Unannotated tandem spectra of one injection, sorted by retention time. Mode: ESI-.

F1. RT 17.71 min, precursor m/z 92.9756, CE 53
65.0143 999
53.9108 553
51.7472 512

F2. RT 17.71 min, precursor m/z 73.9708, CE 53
70.6649 999
67.4932 939
59.2898 806
51.4563 922
51.4439 873

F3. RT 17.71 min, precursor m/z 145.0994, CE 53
145.0991 999
98.9796 597
91.8832 515
69.0846 494

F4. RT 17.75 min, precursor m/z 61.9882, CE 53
61.9883 999

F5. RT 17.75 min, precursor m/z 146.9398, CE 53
102.9494 51
89.0252 80
87.9259 66
61.9883 999

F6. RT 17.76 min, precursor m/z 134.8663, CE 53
134.8667 999
80.9937 65
75.0090 58
55.9981 48
53.0832 56
50.9382 50

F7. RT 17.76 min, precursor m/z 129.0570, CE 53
99.5801 294
84.9437 999
78.2307 302
69.5933 276
50.4891 232

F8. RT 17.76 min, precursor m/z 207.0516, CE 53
131.6921 861
114.4293 867
91.9769 999
64.3360 769
55.8131 708
54.6515 695
53.9619 767

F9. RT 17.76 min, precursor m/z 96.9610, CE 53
96.9610 999
82.5243 60
79.9577 289
78.9593 472
70.5332 59
69.4843 63
68.4554 62
65.8325 77
53.5065 54

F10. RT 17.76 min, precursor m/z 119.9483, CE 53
85.3570 137
74.5031 112
69.5058 103
66.0982 106
61.9882 999
50.7785 103

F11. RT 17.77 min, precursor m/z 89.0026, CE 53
87.0096 598
71.0139 999

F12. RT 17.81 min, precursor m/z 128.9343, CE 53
116.9190 583
114.5827 664
84.9436 999
55.5192 526
54.6212 513

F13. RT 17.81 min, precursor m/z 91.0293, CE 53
91.0296 999
82.3077 306
66.8100 351
60.2595 374
56.8561 270
55.6809 274

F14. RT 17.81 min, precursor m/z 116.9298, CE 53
108.8738 945
88.8059 999
79.6150 881
79.2510 916
61.6201 848

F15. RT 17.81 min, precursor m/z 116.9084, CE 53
113.0800 259
108.9012 272
99.9269 999
73.0299 533

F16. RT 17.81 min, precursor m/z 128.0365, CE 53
128.0368 999
119.8866 269
103.9854 296
96.0618 280
91.9743 482
57.0713 266

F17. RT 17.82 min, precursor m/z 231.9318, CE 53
194.9190 967
164.1679 999
155.3267 787
136.4066 860
107.0519 921
84.8334 663
80.3081 695
79.4267 780
63.2383 664
60.8006 858

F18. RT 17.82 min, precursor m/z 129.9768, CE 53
91.9732 999
82.0970 714
67.3653 569
60.3790 564
59.0206 548

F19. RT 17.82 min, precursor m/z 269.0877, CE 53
247.2853 992
94.9071 719
91.9763 999
54.9887 782

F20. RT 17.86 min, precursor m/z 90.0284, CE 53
90.0285 999
63.8284 43
60.1780 44
55.1689 38
55.0971 38
54.7350 43
51.7204 39

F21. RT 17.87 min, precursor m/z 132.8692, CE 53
132.8695 999
127.0772 63
91.9759 59
82.9253 59
82.8749 67

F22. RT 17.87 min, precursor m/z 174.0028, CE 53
99.9267 33
91.9755 37
89.0253 47
61.9883 999

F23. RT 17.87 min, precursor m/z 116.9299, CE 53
116.9301 720
99.9269 999
73.0296 692
71.0503 458
68.9146 331
59.0135 404
58.0619 283

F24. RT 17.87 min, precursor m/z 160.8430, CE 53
160.8431 999
73.0294 482
68.0678 380
58.0573 362

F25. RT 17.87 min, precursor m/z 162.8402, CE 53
162.8396 999
157.3398 451
153.4111 463
150.9646 506
113.9644 521
95.2013 485
71.1539 462
63.6943 413
59.5428 419
51.6497 391
50.8611 412

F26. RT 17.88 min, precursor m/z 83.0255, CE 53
83.0254 999
65.1662 287
64.7923 321
54.8213 296
52.3688 302

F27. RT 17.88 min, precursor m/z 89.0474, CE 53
87.0093 654
71.0139 999

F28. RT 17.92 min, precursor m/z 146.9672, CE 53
133.0495 37
102.9503 54
91.9783 34
89.0254 56
61.9882 999

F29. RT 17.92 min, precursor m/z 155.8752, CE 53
155.8750 293
134.5278 141
74.7563 135
73.7820 156
63.1414 135
57.9755 999
50.1769 149

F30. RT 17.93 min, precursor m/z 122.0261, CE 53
122.0260 999
96.8325 410
94.0306 882
61.9882 778
56.4867 371
51.6323 322

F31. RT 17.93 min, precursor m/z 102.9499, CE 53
87.9259 316
73.0297 999
59.0136 730
57.0343 393

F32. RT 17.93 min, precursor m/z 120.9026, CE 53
98.4382 999
81.1935 969
61.9995 891

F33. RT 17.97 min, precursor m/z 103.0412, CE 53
103.0411 999
96.1297 252
73.0297 771
59.0137 584
57.0344 474
53.0661 250

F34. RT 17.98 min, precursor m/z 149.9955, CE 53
149.9956 999
129.9292 557
128.8783 523
70.9027 590

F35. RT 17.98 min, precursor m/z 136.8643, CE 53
136.8641 942
104.6312 251
93.0354 999
90.7969 177
78.7311 173
70.4725 239
68.9232 175
59.8056 163

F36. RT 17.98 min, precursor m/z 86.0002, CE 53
86.0000 999
84.2064 374
71.8890 282
54.4156 294

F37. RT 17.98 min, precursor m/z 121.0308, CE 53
121.0308 999
66.3937 152
60.4830 153
56.1163 140

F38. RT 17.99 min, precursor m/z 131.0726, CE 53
131.0723 951
96.1084 619
85.0664 999
59.9544 534

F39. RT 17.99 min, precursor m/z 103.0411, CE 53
82.1133 999
63.4352 811
62.5390 922
58.3982 742
51.2342 714
50.3689 675

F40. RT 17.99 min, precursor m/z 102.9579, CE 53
73.0298 680
62.0768 272
59.0137 999
57.0343 364

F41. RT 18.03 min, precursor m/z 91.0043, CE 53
83.6542 999
67.7238 955
59.3398 893
57.5788 934

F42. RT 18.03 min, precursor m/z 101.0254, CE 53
65.7923 778
65.1028 624
59.0136 999

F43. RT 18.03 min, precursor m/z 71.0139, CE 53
71.0137 999
66.3686 495

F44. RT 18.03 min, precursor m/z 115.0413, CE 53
109.4537 999
103.6825 996
92.7581 883
75.3721 857
57.9161 693

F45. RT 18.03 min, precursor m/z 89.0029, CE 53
87.0093 739
71.0139 999

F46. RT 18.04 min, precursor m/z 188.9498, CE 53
148.7088 956
145.3445 997
131.7737 965
109.0142 950
108.0587 920
89.6271 999
74.1339 949
72.0223 845
50.2668 973

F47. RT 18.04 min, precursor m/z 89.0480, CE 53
87.0095 671
71.0140 999

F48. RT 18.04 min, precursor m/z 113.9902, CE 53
75.0965 833
57.9279 999
50.0777 934
50.0694 768

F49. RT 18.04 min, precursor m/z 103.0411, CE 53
99.1936 999
90.7315 805
50.4953 692

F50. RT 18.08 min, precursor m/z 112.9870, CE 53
112.9868 55
91.1656 46
71.7371 47
68.9958 999
63.7460 47

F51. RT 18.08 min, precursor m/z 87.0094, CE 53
87.0093 999
81.4980 249
71.5524 286
71.3229 252

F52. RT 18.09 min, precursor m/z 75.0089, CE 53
75.0090 999
72.9931 100
70.2885 62
66.2562 72
65.1977 67
59.2437 67
55.1828 67

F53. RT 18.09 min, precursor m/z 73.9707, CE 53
56.5844 999
53.6850 917
50.2721 913

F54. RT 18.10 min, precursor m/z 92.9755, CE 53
65.0143 999
62.0185 515
59.9022 486

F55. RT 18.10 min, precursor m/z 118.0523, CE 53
118.0518 672
91.9275 539
74.0251 999
71.9082 557
59.0103 601
51.0415 499

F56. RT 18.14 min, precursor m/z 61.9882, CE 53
61.9883 999

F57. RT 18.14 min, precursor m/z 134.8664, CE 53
134.8667 999
80.0920 79
75.0090 169
68.0715 90

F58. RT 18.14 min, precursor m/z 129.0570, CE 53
100.0426 502
91.9749 528
91.9408 517
84.9435 999
56.0212 430

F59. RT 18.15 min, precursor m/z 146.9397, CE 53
105.9813 43
105.9367 49
102.9496 81
91.9733 47
89.0250 49
87.9260 122
61.9883 999

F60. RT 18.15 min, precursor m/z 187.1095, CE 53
187.1098 999
91.9739 320
58.0158 213
50.0194 194

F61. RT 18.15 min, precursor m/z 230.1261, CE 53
188.1040 825
166.4464 871
114.2264 784
112.1618 999
101.6893 692
99.9269 982
94.6180 818
83.6508 745
60.6527 736
55.9907 669
50.7719 694

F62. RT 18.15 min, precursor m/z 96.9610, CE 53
96.9610 999
79.9577 360
78.9592 404
75.8799 74

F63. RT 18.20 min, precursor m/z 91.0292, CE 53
91.0295 999
76.8903 248
61.7994 270
58.3094 243
50.2553 247
50.2174 230
50.0967 196

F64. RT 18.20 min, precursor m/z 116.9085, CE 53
99.9269 999
73.0296 272
71.0504 254

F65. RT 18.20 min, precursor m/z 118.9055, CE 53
89.6451 922
78.0335 918
73.4268 999
69.8897 980
66.8896 944

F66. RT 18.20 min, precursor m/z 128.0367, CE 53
128.0370 999
124.1309 319
91.9758 369
85.0695 299
74.1005 318
69.9831 312

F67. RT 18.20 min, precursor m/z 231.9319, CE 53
142.1277 999
103.1761 885
97.7840 832
82.4469 820
75.9811 951

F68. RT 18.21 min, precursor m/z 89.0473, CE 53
87.0093 684
72.9933 190
71.0139 999

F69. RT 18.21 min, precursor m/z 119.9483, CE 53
92.8582 125
91.9759 145
87.3646 123
86.6863 121
85.6374 126
71.5894 115
61.9882 999
52.8409 118

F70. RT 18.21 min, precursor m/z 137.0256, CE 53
137.0248 209
93.0356 999
66.9004 145

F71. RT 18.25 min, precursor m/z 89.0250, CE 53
89.0250 999
87.0092 20
71.0139 29

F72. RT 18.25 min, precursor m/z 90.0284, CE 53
90.0283 999
76.0897 40
65.6443 35
53.8175 45

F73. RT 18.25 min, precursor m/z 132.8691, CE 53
132.8691 999
96.1641 56
83.6614 51
75.5697 53
61.6841 50
59.1628 45
59.1488 61
50.0889 38

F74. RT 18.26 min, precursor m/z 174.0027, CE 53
135.8480 39
120.0899 47
89.0250 85
74.9574 51
61.9882 999
57.9842 36

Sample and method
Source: Rattus norvegicus
MS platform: Thermo Q Exactive Orbitrap
Preparation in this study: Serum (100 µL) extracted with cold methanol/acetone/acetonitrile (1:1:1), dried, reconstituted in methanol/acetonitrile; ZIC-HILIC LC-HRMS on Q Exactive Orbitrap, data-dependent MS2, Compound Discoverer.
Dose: 15 mg/kg/day
Treatment: fluoxetine
Time: 3 weeks treatment
Material: serum
Health: control (group housed)
Project: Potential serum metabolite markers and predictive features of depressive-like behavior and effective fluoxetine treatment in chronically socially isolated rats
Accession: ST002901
